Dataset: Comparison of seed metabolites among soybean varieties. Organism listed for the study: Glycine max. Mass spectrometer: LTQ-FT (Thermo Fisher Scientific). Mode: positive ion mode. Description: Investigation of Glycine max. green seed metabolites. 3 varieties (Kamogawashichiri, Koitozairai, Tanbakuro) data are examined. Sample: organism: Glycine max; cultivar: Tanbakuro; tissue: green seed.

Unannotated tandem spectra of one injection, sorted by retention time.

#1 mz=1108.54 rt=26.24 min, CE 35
#Mass;intensity
570.21;55
587.17;99
588.12;76
605.19;113
701.24;50
719.22;66
736.10;87
930.34;47
931.16;45
932.36;170
933.20;45
958.24;999
959.20;520
960.24;56
976.24;579
977.30;232
1089.35;396
1090.47;195

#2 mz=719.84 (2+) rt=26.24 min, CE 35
#Mass;intensity
267.20;72
330.73;134
467.93;82
578.72;101
620.56;154
622.47;47
638.41;51
696.43;148
813.14;228
829.17;113
913.62;96
932.51;69
961.51;47
975.05;999
976.29;307
1072.18;52
1107.06;482
1108.18;218

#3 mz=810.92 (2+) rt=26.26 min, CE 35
#Mass;intensity
666.10;180
667.11;45
680.07;583
681.07;153
722.69;128
723.64;50
736.61;999
737.58;184
787.97;102
788.71;99
994.58;42
1065.52;72
1066.58;48
1164.55;181
1165.62;108
1166.59;47
1221.64;104
1222.58;55

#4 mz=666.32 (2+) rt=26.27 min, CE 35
#Mass;intensity
247.05;251
305.13;130
373.06;172
415.09;175
488.18;154
502.94;312
583.26;168
593.13;999
829.29;163
847.02;611
848.00;120
938.66;220
939.29;918
940.20;164
1023.00;534
1024.13;124
1085.02;635
1086.07;150

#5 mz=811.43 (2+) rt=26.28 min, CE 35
#Mass;intensity
666.17;158
680.10;534
681.12;160
722.64;133
723.46;43
727.82;65
736.67;999
737.59;201
788.23;185
789.17;58
793.14;57
994.54;58
1065.50;89
1066.67;65
1164.62;178
1165.63;127
1221.59;85
1222.58;57

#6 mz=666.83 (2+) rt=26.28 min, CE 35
#Mass;intensity
246.98;253
373.05;97
415.13;249
503.11;545
511.84;197
565.35;153
583.13;152
593.12;999
594.03;94
829.34;112
847.05;400
848.16;139
939.01;613
940.13;203
1023.05;229
1024.09;92
1084.90;365
1086.03;243

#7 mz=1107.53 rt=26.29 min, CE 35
#Mass;intensity
561.18;69
587.43;58
718.27;79
719.25;106
736.19;131
750.71;58
932.35;109
958.29;999
959.25;360
969.99;95
976.38;417
977.57;110
1049.82;69
1051.77;98
1071.44;69
1078.45;101
1089.53;563
1090.57;128

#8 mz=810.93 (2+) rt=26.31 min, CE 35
#Mass;intensity
666.14;290
667.08;88
680.13;999
681.07;209
722.63;202
727.68;103
736.35;999
737.08;926
738.04;91
788.18;251
793.60;132
994.53;95
1065.55;135
1066.58;72
1164.59;330
1165.63;195
1221.59;132
1222.61;119

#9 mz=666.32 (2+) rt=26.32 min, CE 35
#Mass;intensity
415.23;246
470.27;214
494.01;162
503.21;439
565.32;213
583.16;285
592.96;605
593.66;295
759.20;208
829.19;190
846.94;391
848.13;128
939.05;999
940.18;237
1023.10;385
1024.19;170
1085.17;247
1086.23;266

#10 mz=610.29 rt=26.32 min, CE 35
#Mass;intensity
195.07;150
236.20;96
365.27;140
366.27;48
368.17;101
395.31;43
397.28;999
398.31;278
399.35;32
434.21;35
436.28;124
437.29;36
448.24;940
449.32;245
450.41;40
577.30;244
578.40;65
592.34;30

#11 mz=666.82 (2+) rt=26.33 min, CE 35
#Mass;intensity
247.17;217
406.31;205
415.47;411
457.41;189
502.84;186
503.72;272
549.24;165
565.24;370
584.90;201
593.28;999
829.24;247
846.96;542
848.20;258
939.09;893
940.22;262
1023.28;491
1024.20;318
1085.05;856

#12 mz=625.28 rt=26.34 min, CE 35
#Mass;intensity
195.19;47
363.16;23
379.05;26
381.27;93
382.30;35
395.28;197
396.26;46
411.39;95
412.63;53
413.32;487
414.37;142
448.31;27
593.29;170
594.34;67
607.31;999
608.31;293
609.40;21

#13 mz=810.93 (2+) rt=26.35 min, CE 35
#Mass;intensity
665.99;113
666.81;79
680.06;616
681.14;151
722.58;156
723.64;57
727.81;51
736.58;999
737.50;223
787.85;110
788.57;134
793.68;63
994.50;67
1065.50;101
1164.58;209
1165.50;119
1221.59;70
1222.62;70

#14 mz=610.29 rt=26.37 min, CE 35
#Mass;intensity
174.03;36
195.16;148
236.23;85
365.17;133
366.34;42
368.23;122
395.50;70
396.57;85
397.29;999
398.28;253
399.29;41
436.27;134
448.27;939
449.31;239
450.26;41
577.29;235
578.30;82
593.35;39

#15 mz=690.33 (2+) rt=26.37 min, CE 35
#Mass;intensity
325.60;478
407.12;231
409.01;246
508.43;390
517.23;397
552.02;354
563.64;999
608.42;273
633.95;741
671.11;737
877.25;440
894.70;775
895.41;310
945.40;361
959.15;854
1071.04;722
1091.14;273
1165.55;533

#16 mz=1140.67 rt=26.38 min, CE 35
#Mass;intensity
1010.51;69
1011.65;22
1053.75;41
1054.69;24
1055.64;22
1081.68;999
1082.66;714
1083.62;226
1084.64;45
1111.62;29
1121.69;386
1122.67;226
1123.67;54
1124.86;21

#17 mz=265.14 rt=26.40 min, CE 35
#Mass;intensity
247.08;999

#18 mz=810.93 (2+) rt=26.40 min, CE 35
#Mass;intensity
665.83;163
666.60;172
679.86;514
680.57;475
722.65;289
727.82;75
736.36;899
737.12;999
788.21;231
789.10;91
793.30;92
1065.53;140
1066.56;76
1164.59;260
1165.55;191
1166.59;69
1221.74;113
1222.62;116

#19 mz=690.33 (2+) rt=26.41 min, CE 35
#Mass;intensity
321.99;258
323.17;295
370.68;320
578.65;309
579.67;381
586.41;377
587.27;270
644.74;609
671.11;662
673.34;526
805.45;299
813.52;986
907.36;408
959.30;999
997.66;498
1072.41;363
1090.44;317
1091.26;636

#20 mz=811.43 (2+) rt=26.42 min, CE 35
#Mass;intensity
665.97;123
666.74;85
680.08;633
681.07;130
722.47;117
723.13;98
728.06;72
736.70;999
737.57;220
787.89;95
788.56;129
793.70;93
994.39;49
1065.52;100
1066.52;51
1164.58;232
1165.60;133
1221.67;63

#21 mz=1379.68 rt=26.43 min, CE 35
#Mass;intensity
411.62;231
421.40;611
439.53;468
515.41;227
597.41;389
615.45;999
633.11;458
725.02;229
763.16;290
765.01;345
781.68;521
823.56;439
1083.17;392
1214.14;649
1215.17;237
1232.17;307
1305.41;272
1311.53;309

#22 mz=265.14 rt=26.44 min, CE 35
#Mass;intensity
247.11;999

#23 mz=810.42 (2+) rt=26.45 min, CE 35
#Mass;intensity
665.88;102
666.68;89
680.12;614
681.05;100
722.71;181
727.86;69
736.65;999
737.60;218
788.18;213
793.30;71
794.13;65
994.46;51
1065.54;123
1066.59;44
1164.67;189
1165.59;121
1221.58;82
1222.64;61

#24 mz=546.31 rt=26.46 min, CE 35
#Mass;intensity
173.05;70
201.35;59
229.22;86
247.28;500
265.06;246
281.10;49
282.03;303
340.82;70
404.78;133
487.39;52
496.51;117
497.75;62
498.51;35
510.88;100
527.34;39
528.95;999
533.79;51
534.44;61

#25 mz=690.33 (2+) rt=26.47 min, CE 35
#Mass;intensity
403.41;315
420.68;185
456.81;234
497.41;192
526.89;366
579.64;219
608.82;229
616.89;490
813.22;999
878.16;440
894.93;628
937.41;201
958.57;273
959.25;808
1071.02;221
1091.11;477
1092.33;282
1110.39;176

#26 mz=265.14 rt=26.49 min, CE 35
#Mass;intensity
247.09;999

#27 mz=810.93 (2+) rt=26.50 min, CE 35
#Mass;intensity
665.88;153
666.49;223
680.12;970
681.09;147
722.35;142
723.15;167
727.87;101
736.37;912
737.12;999
788.15;269
793.26;158
994.41;71
1065.59;145
1066.63;68
1164.59;265
1165.62;204
1166.72;103
1221.60;128

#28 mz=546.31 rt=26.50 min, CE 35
#Mass;intensity
229.28;86
247.15;514
264.85;256
281.88;414
371.30;80
450.42;93
457.39;83
472.39;107
485.32;80
491.23;103
497.78;267
501.69;82
509.17;87
510.21;89
511.11;86
528.21;80
528.93;999
533.42;91

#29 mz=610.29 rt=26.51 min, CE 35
#Mass;intensity
174.23;29
195.12;119
236.23;87
365.33;113
366.39;33
368.27;92
395.28;31
397.23;999
398.29;212
434.24;26
436.09;115
448.24;869
449.25;186
450.22;28
577.40;214
578.35;67
591.41;29
592.29;43

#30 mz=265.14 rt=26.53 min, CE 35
#Mass;intensity
247.09;999

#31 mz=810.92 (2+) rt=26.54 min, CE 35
#Mass;intensity
665.87;155
666.48;87
680.09;999
681.08;170
722.46;137
723.12;172
736.35;912
737.10;851
738.06;73
787.96;202
788.59;118
793.63;115
1065.48;125
1066.56;69
1164.56;292
1165.61;216
1221.61;133
1222.63;94

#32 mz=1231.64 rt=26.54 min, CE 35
#Mass;intensity
405.38;188
423.40;679
441.12;230
567.16;338
581.39;999
599.21;366
617.14;460
725.20;578
742.33;131
743.04;403
747.39;106
760.81;656
779.15;219
923.04;972
924.22;153
1050.95;149
1069.33;124
1085.26;899

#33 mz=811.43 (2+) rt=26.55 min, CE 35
#Mass;intensity
666.09;161
679.82;483
680.57;434
681.68;80
722.46;142
723.10;104
727.71;125
736.36;999
737.11;912
738.05;100
788.05;267
793.10;103
1065.56;150
1066.66;74
1164.60;265
1165.64;130
1221.64;142
1222.63;75

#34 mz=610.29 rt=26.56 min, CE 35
#Mass;intensity
195.13;143
224.23;34
236.25;87
365.24;112
366.25;75
368.25;107
395.29;38
397.23;999
398.31;248
436.24;114
448.27;992
449.27;280
450.43;37
577.39;260
578.35;76
579.31;29
591.33;38
592.29;46

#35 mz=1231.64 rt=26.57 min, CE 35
#Mass;intensity
405.39;305
423.48;675
567.09;279
581.40;773
584.88;165
598.72;81
599.39;272
616.77;143
617.39;316
725.12;699
731.23;73
742.82;441
747.15;204
760.84;447
779.31;213
922.52;183
923.20;787
1085.10;999

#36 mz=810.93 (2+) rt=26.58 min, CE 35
#Mass;intensity
665.90;108
666.79;87
680.13;591
681.08;154
722.63;178
723.45;42
727.83;67
736.66;999
737.58;181
788.13;171
789.12;77
793.25;88
1065.57;91
1164.59;214
1165.56;119
1166.63;51
1221.59;90
1222.61;63

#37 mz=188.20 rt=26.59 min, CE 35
#Mass;intensity
57.97;269
71.06;49
76.00;999
77.07;27

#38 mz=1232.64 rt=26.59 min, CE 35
#Mass;intensity
405.41;198
423.30;541
567.12;271
581.39;469
582.46;121
584.82;152
598.91;114
599.53;138
617.16;230
725.17;462
726.12;138
742.98;310
760.86;398
779.27;117
923.19;681
924.24;168
1085.11;999
1086.23;293

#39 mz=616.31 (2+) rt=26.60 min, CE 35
#Mass;intensity
275.28;150
284.27;133
308.98;65
365.03;146
372.14;254
381.08;61
453.03;393
454.04;97
462.00;999
462.77;83
534.95;369
535.62;74
543.05;685
584.81;118
747.09;232
761.02;148
923.08;520
924.20;79

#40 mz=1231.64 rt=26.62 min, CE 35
#Mass;intensity
365.22;69
405.52;194
423.41;549
441.27;118
567.08;353
581.31;630
585.08;210
599.29;315
617.25;300
725.13;536
730.79;48
742.95;445
747.34;56
760.87;482
779.15;194
923.14;956
1069.13;68
1085.13;999

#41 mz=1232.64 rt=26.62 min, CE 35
#Mass;intensity
405.34;144
423.32;561
424.43;122
441.27;111
566.95;261
581.39;511
582.40;121
584.97;121
599.33;176
617.09;247
725.22;422
742.96;309
760.95;338
779.19;175
923.12;791
924.22;213
1085.15;999
1086.31;261

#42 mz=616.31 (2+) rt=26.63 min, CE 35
#Mass;intensity
275.34;148
309.13;69
365.16;138
372.12;234
380.92;86
447.00;94
453.00;288
454.18;110
462.13;999
534.94;320
543.02;510
543.66;79
584.82;69
747.06;187
760.92;78
779.27;66
923.12;403
924.08;80

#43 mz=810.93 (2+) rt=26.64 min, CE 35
#Mass;intensity
666.18;324
680.13;999
681.19;146
722.66;238
723.68;59
727.66;103
736.41;701
737.04;824
738.08;70
787.92;142
788.71;99
793.52;103
994.41;59
1065.51;101
1164.60;279
1165.60;181
1221.57;95
1222.60;92

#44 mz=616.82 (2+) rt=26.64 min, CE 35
#Mass;intensity
275.27;112
284.12;115
309.02;85
366.25;84
372.20;235
447.14;90
453.15;413
454.00;141
454.63;96
462.07;999
462.68;317
535.18;511
543.15;836
584.77;153
747.15;270
761.05;132
923.19;347
924.21;152

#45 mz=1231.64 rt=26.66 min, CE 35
#Mass;intensity
405.32;182
423.36;567
441.37;149
548.93;90
566.91;247
581.39;642
585.22;91
599.18;211
617.14;300
725.14;731
729.06;112
742.89;391
747.15;173
760.81;356
779.34;197
923.05;984
1069.03;129
1085.20;999

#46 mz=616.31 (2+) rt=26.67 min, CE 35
#Mass;intensity
275.18;110
284.19;138
292.94;61
365.30;81
371.96;213
380.83;71
445.25;67
447.03;64
453.01;283
454.06;164
462.26;999
535.02;309
543.01;533
585.01;164
747.17;248
760.84;140
923.30;337
924.32;76

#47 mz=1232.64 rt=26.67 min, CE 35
#Mass;intensity
423.42;597
424.38;111
441.23;139
566.98;258
581.37;502
582.48;163
599.18;176
617.12;227
725.10;490
726.17;116
742.77;198
743.39;109
761.04;320
779.30;145
923.09;719
924.09;247
1085.11;999
1086.12;260

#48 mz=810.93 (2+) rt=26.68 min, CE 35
#Mass;intensity
665.85;106
666.56;73
680.06;559
680.98;101
722.66;124
723.53;48
727.71;55
736.60;999
737.51;145
787.82;87
788.66;88
793.10;86
1065.52;83
1066.49;49
1164.57;133
1165.55;86
1221.66;72
1222.63;55

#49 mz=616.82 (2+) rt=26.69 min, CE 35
#Mass;intensity
275.60;107
283.98;142
365.08;87
372.13;153
374.02;132
380.76;75
447.64;69
452.99;320
453.93;232
462.09;941
462.77;285
535.06;395
543.17;999
747.13;144
748.28;80
760.78;124
922.99;315
924.19;134

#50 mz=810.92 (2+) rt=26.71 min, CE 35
#Mass;intensity
665.92;102
666.67;94
680.11;627
681.16;120
722.62;178
723.68;50
728.15;48
736.63;999
737.60;178
788.14;173
789.05;57
793.24;73
794.25;58
1065.60;87
1164.62;204
1165.56;116
1221.62;92
1222.63;59

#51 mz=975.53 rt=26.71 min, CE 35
#Mass;intensity
311.50;42
365.33;41
421.38;227
438.76;37
439.38;419
457.24;749
458.26;45
474.90;41
500.96;38
579.34;106
597.39;259
615.25;999
616.37;87
632.46;71
633.24;343
634.14;40
650.59;32
813.08;238

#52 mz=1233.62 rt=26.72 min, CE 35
#Mass;intensity
405.48;140
423.39;493
424.26;175
439.26;153
457.25;136
581.41;205
585.34;226
599.33;235
615.32;244
616.63;231
725.13;366
743.00;413
760.89;406
813.07;175
923.15;792
924.26;367
1085.19;999
1086.25;181

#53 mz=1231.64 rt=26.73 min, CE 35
#Mass;intensity
405.49;297
423.44;198
439.98;102
567.27;98
581.38;909
599.09;332
616.47;104
617.16;358
725.11;905
742.89;310
760.96;491
778.99;146
892.90;210
923.00;999
923.97;120
1068.83;127
1085.08;994
1086.08;202

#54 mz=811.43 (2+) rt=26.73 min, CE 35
#Mass;intensity
666.17;273
679.89;570
680.56;556
722.47;140
723.13;116
727.77;80
736.38;999
737.22;898
788.15;274
793.45;86
994.56;75
1065.58;114
1066.51;77
1164.55;313
1165.53;165
1166.61;75
1221.62;129
1222.74;103

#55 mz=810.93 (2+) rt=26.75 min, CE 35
#Mass;intensity
666.06;247
680.12;999
681.08;211
722.38;144
723.07;143
727.86;110
736.37;909
737.12;986
738.01;80
788.12;250
793.26;153
1065.54;141
1066.57;98
1164.56;307
1165.55;182
1166.60;83
1221.59;128
1222.65;105

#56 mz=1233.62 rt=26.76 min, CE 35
#Mass;intensity
423.30;258
439.35;313
566.64;172
567.31;339
581.57;394
615.07;673
617.08;198
618.31;202
725.19;197
742.82;180
760.25;357
761.22;339
812.95;220
877.18;179
923.19;612
924.19;479
1085.11;999
1086.08;184

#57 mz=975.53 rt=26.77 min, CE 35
#Mass;intensity
403.49;102
421.46;295
439.36;339
440.44;43
455.20;71
457.32;443
579.21;71
597.26;268
614.77;183
615.41;999
616.49;86
633.02;355
636.64;53
651.06;85
811.13;78
813.14;228
827.35;48
947.10;80

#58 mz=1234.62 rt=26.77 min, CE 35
#Mass;intensity
421.47;999
422.48;368
439.36;748
457.46;628
597.44;480
615.48;915
616.46;630
726.13;390
742.97;310
761.83;321
923.43;359
924.19;680
945.09;630
1052.43;350
1086.02;960
1087.09;387
1101.47;343
1151.90;332

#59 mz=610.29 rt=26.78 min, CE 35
#Mass;intensity
174.21;46
195.10;173
236.15;87
365.23;179
366.21;53
368.28;116
395.35;47
396.70;147
397.32;953
398.26;265
399.24;33
434.25;35
436.22;125
448.29;999
449.30;253
577.32;255
578.35;74
592.44;35

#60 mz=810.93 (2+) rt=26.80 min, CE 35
#Mass;intensity
666.21;169
680.10;590
681.07;84
722.65;162
723.64;47
727.75;39
736.67;999
737.60;110
787.88;102
788.62;172
793.18;43
994.55;43
1065.55;100
1066.54;48
1164.62;181
1165.58;89
1221.57;80
1222.70;64
